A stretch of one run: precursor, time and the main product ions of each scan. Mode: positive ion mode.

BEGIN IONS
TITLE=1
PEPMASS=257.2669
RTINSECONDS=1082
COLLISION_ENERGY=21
257.2669 100
196.0057 2
195.0122 2
194.0099 1
END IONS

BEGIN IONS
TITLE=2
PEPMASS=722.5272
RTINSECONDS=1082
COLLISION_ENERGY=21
722.5266 100
663.4528 28
607.3909 23
551.3292 19
495.2638 7
259.9232 3
84.8926 3
492.0763 3
78.0060 2
148.8762 2
197.2383 2
225.1273 2
431.8545 2
164.8369 2
234.0231 2
199.9415 2
525.4770 2
471.2371 2
130.1394 2
300.8531 2
END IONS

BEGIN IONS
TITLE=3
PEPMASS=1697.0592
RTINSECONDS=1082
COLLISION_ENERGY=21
1431.9449 100
1437.0911 98
774.5337 98
614.1789 85
166.3336 82
221.1985 79
996.4695 79
924.4280 77
154.5571 76
165.3236 70
175.1541 70
END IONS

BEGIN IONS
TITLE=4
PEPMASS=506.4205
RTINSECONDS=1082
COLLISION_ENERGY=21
202.0898 100
148.1043 60
303.9692 60
221.7883 57
67.0587 53
END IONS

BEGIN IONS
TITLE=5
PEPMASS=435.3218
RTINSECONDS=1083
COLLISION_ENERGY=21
435.3258 100
99.1154 29
129.9063 28
114.0417 28
158.0641 26
201.8791 25
END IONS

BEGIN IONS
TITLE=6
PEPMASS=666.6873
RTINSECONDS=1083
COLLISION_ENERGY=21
102.1276 100
666.6859 23
565.5649 16
202.0898 9
180.1667 5
END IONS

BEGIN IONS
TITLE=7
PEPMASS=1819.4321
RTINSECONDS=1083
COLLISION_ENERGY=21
1523.0421 100
294.6101 95
275.0941 94
184.4097 89
643.8112 89
496.2790 87
176.6656 86
END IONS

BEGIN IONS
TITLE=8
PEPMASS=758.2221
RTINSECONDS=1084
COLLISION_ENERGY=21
203.0855 100
299.0622 89
281.0518 60
415.0378 47
356.0725 46
504.1072 46
355.0700 45
416.0384 43
430.0907 40
359.0302 36
300.0636 33
360.0295 32
503.1041 29
149.0448 26
469.4533 26
225.0433 26
721.4827 23
238.8364 22
103.1321 21
155.8414 21
612.2167 20
405.3254 20
113.8446 20
242.2565 20
113.9901 19
END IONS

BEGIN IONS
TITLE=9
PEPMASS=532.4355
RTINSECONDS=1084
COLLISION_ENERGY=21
142.1226 100
326.1493 22
89.0299 18
87.0211 17
END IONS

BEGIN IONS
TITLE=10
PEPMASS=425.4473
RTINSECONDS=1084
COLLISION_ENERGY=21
86.9027 100
94.0419 97
136.9357 94
END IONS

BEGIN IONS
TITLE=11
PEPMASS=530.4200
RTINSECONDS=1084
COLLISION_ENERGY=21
70.1014 100
392.2029 99
289.0750 96
494.3010 94
384.9084 86
81.8805 85
280.2386 82
138.0956 77
103.8795 75
END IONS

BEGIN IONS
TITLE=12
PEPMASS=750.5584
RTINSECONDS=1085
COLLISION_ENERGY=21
88.1120 100
750.5583 58
END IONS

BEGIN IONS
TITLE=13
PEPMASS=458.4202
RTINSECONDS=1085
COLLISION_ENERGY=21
191.1502 100
88.1121 98
241.7754 97
279.9280 95
149.1546 90
END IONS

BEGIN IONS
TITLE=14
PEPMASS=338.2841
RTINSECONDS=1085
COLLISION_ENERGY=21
338.2861 100
256.2635 73
321.3151 17
303.3044 7
END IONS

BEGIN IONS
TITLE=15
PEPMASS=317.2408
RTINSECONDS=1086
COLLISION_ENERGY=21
102.1276 100
299.1046 11
120.0309 9
109.9712 9
202.2285 9
297.2181 8
END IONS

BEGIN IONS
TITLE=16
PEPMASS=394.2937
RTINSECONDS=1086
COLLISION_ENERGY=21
150.0269 100
209.1176 99
96.8720 58
149.0235 58
394.2954 56
384.7584 54
77.9476 46
END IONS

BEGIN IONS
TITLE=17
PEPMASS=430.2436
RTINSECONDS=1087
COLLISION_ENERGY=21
430.2426 100
158.9642 84
60.0808 27
64.9774 13
71.9431 11
155.0563 10
270.1112 10
360.0284 9
306.8052 9
END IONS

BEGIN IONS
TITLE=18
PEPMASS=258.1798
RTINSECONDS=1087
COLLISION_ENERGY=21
258.1790 100
196.0047 7
50.0794 3
END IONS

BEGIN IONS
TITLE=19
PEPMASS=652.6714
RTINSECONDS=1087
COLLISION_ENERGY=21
88.1121 100
89.1156 21
121.8892 20
86.9238 19
113.1303 18
93.0744 18
594.3819 17
116.8484 15
494.1422 14
END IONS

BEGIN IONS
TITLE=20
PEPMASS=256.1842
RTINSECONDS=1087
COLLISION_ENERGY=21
256.1838 100
194.0091 4
125.1071 1
88.0756 1
END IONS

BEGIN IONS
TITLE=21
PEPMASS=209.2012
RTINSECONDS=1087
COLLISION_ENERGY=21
209.2010 100
149.0233 4
END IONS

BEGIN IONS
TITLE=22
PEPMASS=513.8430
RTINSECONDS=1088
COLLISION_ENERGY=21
66.7726 100
83.3986 93
72.7031 91
374.8198 91
105.1776 88
304.1019 87
267.0100 85
74.8455 85
82.3512 83
85.6803 80
75.2701 77
105.5729 75
END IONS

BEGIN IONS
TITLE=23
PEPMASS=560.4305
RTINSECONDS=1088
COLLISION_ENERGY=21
170.1540 100
87.9776 55
344.8851 51
98.1337 51
103.0966 50
79.0638 50
71.9475 50
END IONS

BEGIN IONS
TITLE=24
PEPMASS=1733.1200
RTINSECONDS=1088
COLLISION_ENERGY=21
1010.0281 100
376.9466 94
397.2525 89
719.4218 87
195.9639 84
174.7001 73
179.0406 72
END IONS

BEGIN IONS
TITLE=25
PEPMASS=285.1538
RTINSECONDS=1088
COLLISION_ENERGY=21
285.1541 100
243.1068 95
201.0602 65
159.0131 62
241.0916 30
116.9658 28
113.9950 15
177.9801 15
87.8740 15
179.1187 15
END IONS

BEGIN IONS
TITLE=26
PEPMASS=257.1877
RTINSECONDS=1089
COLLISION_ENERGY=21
257.1875 100
195.0123 3
111.8882 1
51.9794 1
END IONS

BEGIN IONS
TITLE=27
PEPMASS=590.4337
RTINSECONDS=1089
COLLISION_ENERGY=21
102.1278 100
203.0849 53
590.4293 23
567.1937 12
116.0194 11
184.8862 11
72.9155 11
443.4899 11
END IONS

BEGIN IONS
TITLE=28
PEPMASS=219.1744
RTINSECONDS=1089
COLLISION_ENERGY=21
219.1743 100
53.9745 2
136.0663 2
END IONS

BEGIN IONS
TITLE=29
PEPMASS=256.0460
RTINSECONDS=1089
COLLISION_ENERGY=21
256.0459 100
194.0094 67
174.1059 10
125.1073 10
88.0757 8
END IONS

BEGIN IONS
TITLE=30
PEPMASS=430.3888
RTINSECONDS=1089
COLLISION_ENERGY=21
158.9641 100
430.3873 20
60.0809 18
64.9775 13
98.9844 9
162.1702 8
358.0810 8
274.1816 8
244.1363 8
221.2103 8
51.0258 7
END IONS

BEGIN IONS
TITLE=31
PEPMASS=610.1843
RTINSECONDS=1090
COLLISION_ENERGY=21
610.1834 100
355.0704 76
537.5340 20
299.0617 18
74.0965 14
493.4446 10
114.1553 10
190.8283 10
END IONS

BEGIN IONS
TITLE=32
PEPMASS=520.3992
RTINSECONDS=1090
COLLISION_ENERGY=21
355.2856 100
247.8480 89
242.8107 87
229.9452 84
94.8809 78
END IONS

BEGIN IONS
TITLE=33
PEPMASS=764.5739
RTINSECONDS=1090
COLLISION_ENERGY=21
102.1276 100
764.5739 35
END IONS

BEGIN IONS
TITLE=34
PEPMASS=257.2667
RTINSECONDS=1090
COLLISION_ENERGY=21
257.2668 100
195.0125 3
196.0042 1
107.1103 1
59.8963 1
89.9955 1
85.0624 1
109.0263 1
END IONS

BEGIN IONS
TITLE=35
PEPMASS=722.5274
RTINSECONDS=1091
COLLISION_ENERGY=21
722.5267 100
663.4521 37
607.3912 29
551.3262 19
495.2656 12
663.8527 3
339.8007 2
157.0690 2
542.0126 2
102.1278 2
END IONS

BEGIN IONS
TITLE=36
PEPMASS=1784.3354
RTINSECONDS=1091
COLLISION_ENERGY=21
272.4382 100
155.8630 99
1752.2208 92
1535.6827 90
362.7994 87
501.9551 87
418.0259 80
482.0171 80
END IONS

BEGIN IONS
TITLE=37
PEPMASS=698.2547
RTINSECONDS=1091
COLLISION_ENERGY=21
698.2529 100
221.0843 52
295.1033 51
239.0950 42
299.0615 31
102.1276 31
74.0964 27
369.1219 24
329.7189 22
653.9793 22
568.3373 20
288.1003 20
118.0983 20
175.1651 19
99.0143 19
END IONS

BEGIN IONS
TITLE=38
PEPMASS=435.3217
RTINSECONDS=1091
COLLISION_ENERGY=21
435.3262 100
111.9868 37
262.0303 34
171.1040 34
135.1815 34
END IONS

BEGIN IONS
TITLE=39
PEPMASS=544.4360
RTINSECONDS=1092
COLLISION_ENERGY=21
227.0835 100
421.3217 78
136.8654 76
83.8919 74
129.1229 74
END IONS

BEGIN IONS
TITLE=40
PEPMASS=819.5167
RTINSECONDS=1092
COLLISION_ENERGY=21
156.1750 100
757.3995 90
410.7463 81
695.9813 76
280.9229 72
501.8143 66
END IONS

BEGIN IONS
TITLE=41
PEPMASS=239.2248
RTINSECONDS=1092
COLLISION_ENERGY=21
102.1277 100
89.0598 12
150.1902 10
109.9036 7
END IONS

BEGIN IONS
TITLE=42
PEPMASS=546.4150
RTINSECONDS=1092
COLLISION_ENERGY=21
156.1386 100
413.0156 29
357.1005 27
108.9530 27
END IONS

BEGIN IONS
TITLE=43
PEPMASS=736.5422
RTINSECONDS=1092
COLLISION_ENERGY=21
736.5429 100
663.4524 14
607.3899 12
551.3274 8
495.2648 6
248.1991 3
612.2760 3
560.4459 3
295.3352 3
260.8777 3
166.2016 3
191.9634 3
204.1953 3
197.1817 2
END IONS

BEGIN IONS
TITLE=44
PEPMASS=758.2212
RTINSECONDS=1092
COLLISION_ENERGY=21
758.2225 100
299.0614 26
359.0285 15
281.0505 14
429.0897 14
355.0700 14
415.0365 13
149.0451 11
503.1081 11
239.0962 9
221.0847 8
341.0180 8
167.0558 4
234.9203 3
299.9254 3
225.0432 3
356.1455 3
443.2646 3
299.7931 3
267.8820 3
END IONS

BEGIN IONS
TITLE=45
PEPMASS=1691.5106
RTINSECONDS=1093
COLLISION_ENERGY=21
202.0897 100
375.9337 78
370.0990 71
710.3138 63
494.6385 61
199.1654 61
462.9875 60
207.8817 60
632.1936 59
257.0427 55
319.4515 54
407.0446 52
END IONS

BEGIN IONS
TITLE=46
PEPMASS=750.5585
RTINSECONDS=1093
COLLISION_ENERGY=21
88.1120 100
750.5582 58
END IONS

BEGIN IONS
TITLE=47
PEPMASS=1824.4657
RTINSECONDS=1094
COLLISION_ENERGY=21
1167.6427 100
1364.2902 90
1405.0278 85
1293.7828 78
1752.7500 78
249.9477 77
219.2959 70
178.7232 65
END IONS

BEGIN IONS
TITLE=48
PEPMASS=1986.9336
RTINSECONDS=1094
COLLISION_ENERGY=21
242.7183 100
870.3499 90
507.0314 90
1261.2426 85
229.9148 83
1777.3196 82
672.3843 79
283.3679 79
272.5693 75
220.9945 69
END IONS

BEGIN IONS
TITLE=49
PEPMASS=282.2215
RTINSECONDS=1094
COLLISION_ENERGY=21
282.2217 100
119.0484 4
56.0149 4
236.1743 4
255.7924 4
74.9957 4
191.8472 3
END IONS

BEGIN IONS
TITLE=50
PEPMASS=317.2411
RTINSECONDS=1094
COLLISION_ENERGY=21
102.1277 100
60.9909 8
177.1193 8
258.8783 7
END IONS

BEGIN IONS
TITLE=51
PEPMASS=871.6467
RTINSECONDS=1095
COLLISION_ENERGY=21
209.2010 100
135.9964 12
671.2315 10
651.7557 10
349.8152 10
422.1380 10
229.2251 9
785.4622 9
END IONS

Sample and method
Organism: Homo sapiens; human cytomegalovirus
Acquired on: Thermo Orbitrap Exploris 240
Preparation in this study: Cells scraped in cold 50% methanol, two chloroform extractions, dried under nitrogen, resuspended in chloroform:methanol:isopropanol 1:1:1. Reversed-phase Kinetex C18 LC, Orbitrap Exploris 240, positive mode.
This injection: dose: 100 ug/mL; material: cultured primary fibroblast cells; method: positive mode, reversed phase C18; treatment: HCMV infection with phosphonoacetic acid; time: 72 hours post infection; strain: primary human foreskin fibroblasts (HFF)
Dataset: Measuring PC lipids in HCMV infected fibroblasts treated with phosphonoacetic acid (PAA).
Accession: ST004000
